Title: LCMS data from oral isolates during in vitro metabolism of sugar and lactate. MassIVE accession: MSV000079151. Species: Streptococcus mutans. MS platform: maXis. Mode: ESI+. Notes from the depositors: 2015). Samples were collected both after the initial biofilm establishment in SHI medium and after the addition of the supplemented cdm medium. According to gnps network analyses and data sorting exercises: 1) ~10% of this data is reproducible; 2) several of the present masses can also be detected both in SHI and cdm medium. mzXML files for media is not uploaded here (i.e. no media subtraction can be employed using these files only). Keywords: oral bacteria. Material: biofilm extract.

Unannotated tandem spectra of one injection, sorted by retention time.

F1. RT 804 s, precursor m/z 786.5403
146.980 10
150.125 23
184.073 93
579.542 10
601.511 8
723.474 8
782.568 9
783.576 18
784.579 21
786.539 100

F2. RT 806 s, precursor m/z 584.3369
150.129 25
156.137 21
282.279 37
283.284 22
341.260 23
374.236 22
538.507 25
542.438 19
582.406 46
584.333 100

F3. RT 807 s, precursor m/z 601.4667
136.112 13
150.126 29
200.953 11
270.972 11
365.156 11
506.576 12
582.444 12
598.535 20
599.481 20
601.461 100

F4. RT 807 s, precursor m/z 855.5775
150.127 27
292.299 6
439.282 100
440.286 31
441.285 8
467.537 5
787.059 7
839.721 6
851.572 6
855.579 8

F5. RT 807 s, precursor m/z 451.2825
140.144 8
147.081 8
184.890 8
204.065 7
315.009 9
337.158 7
412.120 7
449.297 7
449.352 8
451.282 100

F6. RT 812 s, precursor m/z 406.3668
111.114 3
135.005 5
167.992 3
184.073 17
264.277 7
270.978 4
301.249 4
306.247 4
364.918 3
406.365 100

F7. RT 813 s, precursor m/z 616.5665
150.127 18
203.102 6
273.215 7
282.279 7
441.309 6
448.195 6
582.911 7
613.536 8
614.566 12
616.564 100

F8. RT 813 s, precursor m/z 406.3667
163.153 6
169.990 6
184.072 39
185.078 9
210.131 6
260.251 8
264.263 13
342.279 6
398.335 6
406.365 100

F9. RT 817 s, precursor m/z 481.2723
183.109 9
228.230 19
256.262 20
441.299 100
442.301 33
478.440 9
479.250 10
479.355 11
479.413 9
481.268 41

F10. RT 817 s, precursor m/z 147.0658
103.957 17
119.079 7
120.083 14
121.967 11
123.965 7
131.964 17
132.973 7
133.961 15
134.097 46
135.104 100

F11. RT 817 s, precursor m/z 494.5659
210.224 5
242.276 5
293.078 5
453.298 9
454.219 25
455.217 7
456.211 8
456.506 6
492.456 5
494.564 100

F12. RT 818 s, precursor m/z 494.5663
242.285 9
254.295 6
270.319 7
452.349 6
453.307 13
454.223 15
454.313 6
492.370 10
492.460 15
494.564 100

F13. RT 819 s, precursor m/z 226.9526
97.993 75
111.118 67
115.974 67
158.965 51
159.965 53
166.161 100
184.174 64
197.103 51
210.128 55
211.124 41

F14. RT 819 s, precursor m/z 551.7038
130.160 31
173.133 23
372.921 20
441.292 19
509.369 23
532.363 20
548.513 22
549.401 25
549.515 30
551.701 100

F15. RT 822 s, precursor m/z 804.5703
184.073 18
244.166 23
291.219 15
302.206 13
331.228 14
441.296 100
442.301 42
447.293 13
505.338 11
804.560 31

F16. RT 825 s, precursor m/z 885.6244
226.958 13
441.296 67
442.302 27
465.297 9
466.534 16
467.313 100
467.537 8
468.315 43
469.315 10
815.554 8

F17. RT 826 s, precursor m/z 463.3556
135.009 23
158.963 18
214.249 17
242.286 25
317.187 17
326.874 19
423.331 16
461.337 48
461.386 24
463.355 100

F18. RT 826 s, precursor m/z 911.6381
335.217 5
463.351 5
465.293 10
466.300 10
467.312 100
468.317 27
469.319 6
774.550 5
909.701 6
911.640 5

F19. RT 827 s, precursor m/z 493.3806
135.002 3
230.118 7
242.285 3
282.278 23
282.316 4
283.283 7
318.011 4
450.352 3
491.448 4
493.380 100

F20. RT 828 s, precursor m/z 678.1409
150.128 51
151.131 47
206.010 100
261.141 30
282.100 47
292.300 37
674.575 43
675.554 61
676.570 45
678.133 66

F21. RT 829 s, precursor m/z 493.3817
135.002 14
212.108 12
216.142 8
261.147 6
282.280 12
284.283 6
318.011 6
425.101 6
451.353 10
493.380 100

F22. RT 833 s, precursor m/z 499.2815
97.014 1
158.964 1
226.950 4
227.954 1
310.310 5
311.312 2
362.925 1
496.487 2
496.574 1
499.279 100

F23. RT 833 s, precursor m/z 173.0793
116.971 9
145.082 14
160.106 10
173.081 100

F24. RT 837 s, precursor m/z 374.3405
135.006 7
150.126 8
177.012 10
204.088 7
238.901 6
289.192 8
290.195 7
304.979 7
305.165 7
374.336 100

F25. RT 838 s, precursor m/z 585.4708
135.003 12
150.127 25
282.278 20
472.447 8
541.438 9
545.495 8
582.493 12
583.417 9
583.487 13
585.475 100

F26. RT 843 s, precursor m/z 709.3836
136.113 46
150.127 100
277.148 14
338.347 15
594.330 14
667.573 15
706.034 14
706.630 16
706.736 13
707.598 16

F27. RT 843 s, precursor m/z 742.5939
150.127 100
151.132 12
172.118 9
217.103 10
674.604 60
675.611 26
696.578 9
697.595 9
705.409 9
740.613 10

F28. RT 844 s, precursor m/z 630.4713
150.128 43
493.335 11
571.060 15
587.492 10
593.471 13
627.438 22
628.414 17
628.488 14
628.571 20
630.472 100

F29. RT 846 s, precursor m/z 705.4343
137.114 10
150.128 45
226.947 16
430.908 10
563.527 9
701.663 10
702.682 13
703.570 18
703.683 10
705.431 100

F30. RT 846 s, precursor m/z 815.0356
136.115 29
150.128 29
173.086 20
184.072 100
217.105 19
674.599 22
675.607 56
795.681 24
812.581 21
815.036 81

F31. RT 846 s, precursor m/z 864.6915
136.108 20
139.072 15
150.128 100
226.948 33
302.712 16
679.987 15
852.635 16
862.560 18
862.652 19
864.688 100

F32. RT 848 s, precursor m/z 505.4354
144.144 3
180.105 3
256.261 6
284.299 5
463.352 4
466.368 3
502.434 5
503.399 3
503.448 3
505.434 100

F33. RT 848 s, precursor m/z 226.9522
111.122 67
142.161 68
143.961 100
156.085 84
158.961 58
167.181 57
184.107 37
198.108 66
225.111 55
225.141 54

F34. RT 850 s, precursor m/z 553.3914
313.181 18
447.286 11
511.397 12
550.552 12
550.625 86
551.348 23
551.427 18
551.533 17
551.628 60
553.391 100

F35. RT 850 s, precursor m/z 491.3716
167.991 59
172.174 42
187.154 44
226.952 62
463.399 37
488.419 61
489.284 39
489.326 49
489.408 50
491.372 100

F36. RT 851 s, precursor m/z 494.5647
134.997 5
256.301 5
310.346 5
429.338 5
453.335 10
454.337 6
491.435 14
492.452 9
492.547 11
494.560 100

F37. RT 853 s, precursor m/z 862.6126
150.128 68
186.126 33
302.212 48
331.226 48
447.297 37
456.850 30
476.331 100
505.848 38
563.376 37
862.610 46

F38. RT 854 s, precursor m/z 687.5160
150.128 83
619.527 100
620.527 53
684.618 14
684.634 15
684.649 18
685.440 10
685.535 11
685.601 11
685.638 11

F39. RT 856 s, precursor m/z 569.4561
135.004 8
150.130 12
226.952 19
265.958 8
403.353 7
437.251 8
531.521 9
566.582 12
567.459 27
569.453 100

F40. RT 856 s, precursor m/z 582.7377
117.088 46
150.127 72
186.120 100
247.829 73
248.162 48
267.179 59
409.269 46
438.284 51
496.322 65
545.369 47

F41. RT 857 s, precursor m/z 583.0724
186.123 71
215.145 63
244.165 59
247.830 100
248.163 69
267.178 61
305.869 96
306.206 60
438.779 56
447.292 61

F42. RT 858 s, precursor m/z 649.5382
150.128 86
151.130 38
264.265 23
646.515 33
646.626 36
647.425 38
647.458 18
647.482 17
647.521 41
649.534 100

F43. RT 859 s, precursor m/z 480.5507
147.113 14
173.081 14
177.163 15
217.097 13
226.965 14
242.099 16
245.230 13
477.424 15
478.354 16
480.549 100

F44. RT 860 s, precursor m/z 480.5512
97.067 10
173.120 11
199.176 12
200.183 13
343.989 10
441.132 14
477.419 11
478.344 15
478.435 30
480.549 100

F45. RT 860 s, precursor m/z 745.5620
150.129 80
472.897 20
619.535 21
632.559 23
674.594 22
742.503 20
742.538 28
742.649 20
743.645 41
745.556 100

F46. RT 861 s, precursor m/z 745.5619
150.127 100
151.130 26
172.114 19
475.947 17
591.050 16
674.605 22
741.592 21
742.726 19
743.657 30
745.558 87

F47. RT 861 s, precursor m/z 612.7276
150.128 33
270.975 9
312.315 9
590.064 100
590.398 59
590.732 38
591.068 24
591.391 14
592.568 8
609.518 9

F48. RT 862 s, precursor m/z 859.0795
117.093 32
150.128 100
175.131 27
226.951 25
302.205 33
389.254 36
419.303 32
476.331 24
563.381 22
679.474 35

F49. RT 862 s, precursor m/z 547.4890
156.138 64
310.312 53
504.327 74
506.330 76
544.481 58
544.534 58
545.363 70
545.474 100
545.523 49
547.481 68

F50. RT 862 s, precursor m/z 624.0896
136.116 6
150.128 19
151.136 6
415.986 6
477.995 7
488.876 6
540.000 6
581.475 6
620.526 7
622.031 100

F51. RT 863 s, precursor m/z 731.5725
136.117 19
150.129 100
151.131 20
370.134 16
727.485 22
728.492 18
728.541 17
728.584 17
729.559 16
731.574 25

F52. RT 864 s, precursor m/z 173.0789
129.068 5
158.096 5
160.099 13
160.979 6
173.078 100

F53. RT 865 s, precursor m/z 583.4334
150.128 33
158.970 14
228.819 19
282.281 24
350.225 13
380.740 16
447.294 19
483.337 21
580.581 19
583.433 100

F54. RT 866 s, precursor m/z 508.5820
135.004 8
199.176 7
200.174 6
254.245 7
256.305 7
304.984 9
327.201 7
505.438 15
506.467 17
508.580 100

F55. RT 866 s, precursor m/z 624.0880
150.127 16
283.332 5
540.003 5
620.502 5
621.408 5
622.030 100
622.482 4
624.086 9

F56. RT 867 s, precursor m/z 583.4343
136.110 15
150.128 51
226.948 16
409.765 16
483.349 25
543.450 19
545.379 19
580.579 24
581.580 18
583.432 100

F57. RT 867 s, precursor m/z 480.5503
199.089 7
216.918 8
217.107 7
218.922 7
242.279 7
256.295 8
283.137 8
443.328 10
478.339 7
480.551 100

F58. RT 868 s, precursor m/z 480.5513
226.955 4
239.086 4
243.945 4
256.304 6
285.035 4
441.135 5
478.354 5
478.437 9
478.745 6
480.550 100

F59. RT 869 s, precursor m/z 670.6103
107.009 7
150.129 100
151.131 11
174.133 7
362.924 7
401.932 7
423.937 8
667.494 7
668.606 19
670.612 45

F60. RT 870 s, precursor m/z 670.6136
134.097 7
135.106 11
136.113 12
150.127 100
151.132 22
226.953 10
532.459 8
667.440 7
668.617 17
670.611 51

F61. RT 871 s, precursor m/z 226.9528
69.069 54
97.101 61
129.141 64
142.160 93
142.936 69
143.930 58
155.070 60
158.961 87
181.122 52
184.205 100
